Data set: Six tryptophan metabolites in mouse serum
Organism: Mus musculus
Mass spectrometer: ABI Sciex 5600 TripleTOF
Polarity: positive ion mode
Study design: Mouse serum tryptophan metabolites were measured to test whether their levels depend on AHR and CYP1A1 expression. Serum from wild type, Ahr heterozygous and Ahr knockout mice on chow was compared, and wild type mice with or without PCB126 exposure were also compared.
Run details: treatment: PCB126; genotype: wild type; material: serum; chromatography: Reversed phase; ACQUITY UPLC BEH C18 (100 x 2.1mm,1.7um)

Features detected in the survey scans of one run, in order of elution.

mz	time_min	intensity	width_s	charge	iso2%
305.1575	5.98	1.3e2	17	-	-
714.4715	6.02	8.3e2	10	-	-
259.1521	6.02	7.1e2	19	-	-
384.2965	6.02	5.2e2	12	-	-
633.3844	6.02	5.0e2	24	-	-
253.1064	6.02	3.6e2	10	-	-
213.0746	6.02	3.3e2	36	-	-
614.4130	6.02	3.1e2	24	-	-
98.9609	6.02	3.0e2	86	-	-
669.4062	6.02	2.8e2	36	-	-
183.0638	6.02	2.7e2	21	-	-
307.5855	6.02	2.4e2	17	-	-
490.3063	6.02	2.1e2	17	-	-
163.0759	6.02	2.0e2	102	-	-
371.1045	6.02	1.9e2	45	-	-
653.4509	6.02	1.9e2	38	-	-
245.1003	6.02	1.8e2	24	-	-
309.1340	6.02	1.7e2	26	-	-
239.0899	6.06	5.1e2	14	-	-
181.0841	6.06	4.0e2	12	-	-
169.0862	6.06	2.1e2	19	-	-
540.3771	6.06	1.7e2	31	-	-
311.2067	6.10	9.0e2	12	-	-
328.2327	6.10	6.7e2	12	-	-
319.1394	6.10	3.4e2	12	-	-
403.2311	6.10	2.0e2	26	-	-
358.1942	6.10	1.9e2	21	-	-
424.2935	6.10	1.6e2	19	-	-
772.5102	6.10	1.3e2	33	-	-
260.1852	6.14	1.0e3	7	-	-
395.1624	6.14	6.4e2	17	-	-
477.3086	6.14	5.6e2	10	-	-
275.1602	6.14	5.1e2	12	-	-
302.1655	6.14	2.4e2	83	-	-
373.1831	6.14	1.8e2	21	-	-
697.4777	6.18	4.1e2	19	-	-
473.2716	6.18	3.6e2	14	-	-
539.3789	6.18	3.2e2	67	-	-
235.1548	6.18	2.6e2	36	-	-
301.0740	6.18	2.1e2	81	-	-
244.1245	6.18	2.1e2	24	-	-
193.0843	6.18	1.6e2	17	-	-
643.4513	6.18	1.5e2	12	-	-
217.1425	6.18	1.2e2	17	-	-
597.3851	6.22	8.4e2	121	1	-
714.4702	6.22	8.2e2	10	-	-
727.4824	6.22	7.6e2	64	-	-
485.3547	6.22	6.1e2	10	-	-
671.4522	6.22	4.3e2	14	-	-
432.2678	6.22	4.2e2	24	-	-
801.5591	6.22	4.0e2	67	-	-
385.2197	6.22	3.8e2	95	-	-
564.3807	6.22	3.5e2	29	-	-
556.3720	6.22	3.5e2	14	-	-
506.3392	6.22	3.5e2	90	-	-
159.9636	6.22	3.4e2	200	-	-
142.9631	6.22	3.4e2	76	-	-
641.4092	6.22	3.3e2	48	-	-
214.1125	6.22	3.3e2	29	-	-
687.4764	6.22	3.3e2	19	-	-
330.1611	6.22	3.2e2	14	-	-
606.3913	6.22	3.2e2	29	-	-
440.3225	6.22	3.1e2	21	-	-
655.4625	6.22	3.0e2	48	-	-
611.3625	6.22	2.9e2	48	-	-
503.2850	6.22	2.9e2	29	-	-
379.2331	6.22	2.8e2	36	-	-
626.4201	6.22	2.7e2	64	-	-
357.1538	6.22	2.3e2	48	-	-
286.1350	6.22	2.3e2	31	-	-
727.4470	6.22	1.9e2	14	-	-
149.0230	6.22	1.7e2	59	-	-
185.1158	6.22	1.7e2	26	-	-
556.4041	6.22	1.7e2	26	-	-
397.2288	6.22	1.7e2	24	-	-
354.2501	6.22	1.6e2	14	-	-
393.2472	6.22	1.4e2	17	-	-
145.9539	6.22	1.4e2	14	-	-
427.3135	6.22	1.2e2	14	-	-
561.3591	6.26	2.3e2	59	-	-
215.0872	6.26	2.3e2	26	-	-
299.1826	6.26	1.8e2	67	-	-
130.0648	6.30	1.6e3	7	-	-
188.0704	6.30	1.5e3	10	-	-
447.0923	6.30	1.3e3	10	-	-
202.1154	6.30	1.0e3	14	-	-
234.0959	6.30	8.4e2	7	-	-
272.0346	6.30	7.7e2	7	-	-
757.5318	6.30	2.6e2	86	-	-
194.1172	6.30	1.7e2	33	-	-
482.3373	6.30	1.4e2	19	-	-
223.0947	6.34	1.4e3	14	-	-
231.0775	6.34	9.5e2	19	-	-
205.0968	6.34	9.1e2	14	-	-
165.0909	6.34	1.9e2	24	-	-
269.0988	6.34	1.3e2	21	-	-
208.0970	6.38	1.9e3	10	-	-
166.0864	6.38	1.4e3	12	-	-
255.0569	6.38	7.0e2	12	-	-
239.1258	6.38	5.2e2	14	-	-
721.4299	6.38	2.6e2	19	-	-
328.1835	6.38	2.0e2	21	-	-
207.0997	6.38	1.8e2	31	-	-
407.2634	6.38	1.6e2	19	-	-
336.1325	6.38	1.5e2	21	-	-
301.1360	6.38	1.5e2	29	-	-
110.9602	6.38	1.1e2	26	-	-
360.2119	6.42	1.1e3	12	-	-
316.2120	6.42	7.7e2	12	-	-
619.3990	6.42	4.1e2	21	-	-
313.9059	6.42	2.9e2	78	-	-
319.2124	6.42	2.6e2	38	-	-
423.2959	6.42	2.5e2	43	-	-
357.2258	6.42	1.9e2	31	-	-
321.1913	6.42	1.8e2	19	-	-
124.0867	6.42	1.6e2	71	-	-
366.2477	6.42	1.5e2	17	-	-
595.3368	6.42	1.5e2	17	-	-
543.3979	6.42	1.3e2	14	-	-
465.3045	6.42	1.3e2	14	-	-
372.2596	6.46	7.9e2	12	-	-
179.1061	6.46	3.6e2	12	-	-
415.2287	6.46	2.5e2	36	-	-
355.2337	6.50	6.0e2	12	-	-
388.2079	6.54	9.0e2	7	-	-
439.1718	6.54	5.0e2	33	-	-
281.1963	6.54	4.8e2	17	-	-
369.1949	6.54	4.8e2	21	-	-
534.3315	6.54	3.7e2	33	-	-
702.5010	6.54	3.1e2	21	-	-
305.1568	6.54	2.8e2	21	-	-
331.1389	6.54	2.3e2	10	-	-
496.3210	6.54	2.1e2	21	-	-
261.1315	6.54	2.0e2	33	-	-
441.1697	6.54	1.9e2	14	-	-
513.3528	6.54	1.8e2	62	-	-
581.3876	6.57	7.5e2	12	-	-
476.2850	6.57	5.4e2	10	-	-
663.4298	6.57	4.4e2	45	-	-
601.4409	6.57	4.2e2	10	-	-
728.4903	6.57	3.9e2	19	-	-
294.1956	6.57	2.9e2	43	-	-
55.0080	6.57	2.8e2	143	-	-
125.9862	6.57	2.7e2	83	-	-
527.3681	6.57	2.5e2	17	-	-
637.4534	6.57	2.5e2	14	-	-
184.9848	6.57	2.4e2	29	-	-
102.0910	6.57	2.1e2	45	-	-
308.0870	6.57	1.9e2	10	-	-
344.1765	6.57	1.9e2	48	-	-
131.9675	6.57	1.8e2	31	-	-
547.3044	6.57	1.7e2	12	-	-
167.1059	6.57	1.6e2	19	-	-
53.8446	6.57	1.5e2	40	-	-
241.1424	6.61	2.8e2	55	-	-
209.1166	6.61	1.6e2	21	-	-
195.9120	6.61	1.6e2	67	-	-
185.9235	6.61	1.5e2	21	-	-
199.0943	6.69	2.2e3	12	-	-
314.0665	6.69	2.1e3	10	-	-
832.4961	6.69	2.9e2	29	-	-
625.3786	6.69	2.0e2	52	-	-
669.4059	6.73	4.0e2	12	-	-
156.9662	6.73	3.9e2	33	-	-
393.2961	6.73	3.4e2	157	-	-
503.2850	6.73	3.2e2	38	-	-
597.4208	6.73	3.1e2	52	-	-
286.1310	6.73	3.1e2	10	-	-
388.2396	6.73	2.7e2	83	-	-
172.9770	6.73	2.2e2	69	-	-
443.2603	6.73	1.9e2	31	-	-
299.1121	6.73	1.8e2	57	-	-
279.1196	6.73	1.3e2	24	-	-
361.1465	6.77	5.4e2	12	-	-
115.9633	6.77	2.8e2	81	-	-
461.2736	6.77	2.6e2	36	-	-
643.3748	6.77	2.4e2	17	-	-
241.8844	6.77	2.4e2	38	-	-
257.1010	6.77	2.1e2	83	-	-
377.2522	6.77	2.1e2	29	-	-
128.9703	6.77	1.9e2	62	-	-
540.3450	6.77	1.9e2	50	-	-
182.9853	6.77	1.9e2	29	-	-
293.8558	6.77	1.8e2	24	-	-
215.0913	6.77	1.8e2	38	-	-
382.2448	6.77	1.8e2	29	-	-
372.2071	6.77	1.8e2	21	-	-
153.0528	6.77	1.5e2	67	-	-
421.2415	6.81	2.1e3	12	-	-
416.2871	6.81	8.9e2	12	-	-
399.2590	6.81	4.3e2	7	-	-
155.0685	6.81	2.4e2	86	-	-
587.8380	6.81	1.5e2	14	-	-
195.0996	6.85	1.4e3	10	-	-
223.0940	6.85	1.1e3	14	-	-
155.1070	6.85	7.1e2	10	-	-
183.1015	6.85	4.3e2	21	-	-
227.1259	6.85	3.2e2	19	-	-
460.2589	6.85	1.6e2	26	-	-
209.0781	6.89	4.0e2	24	-	-
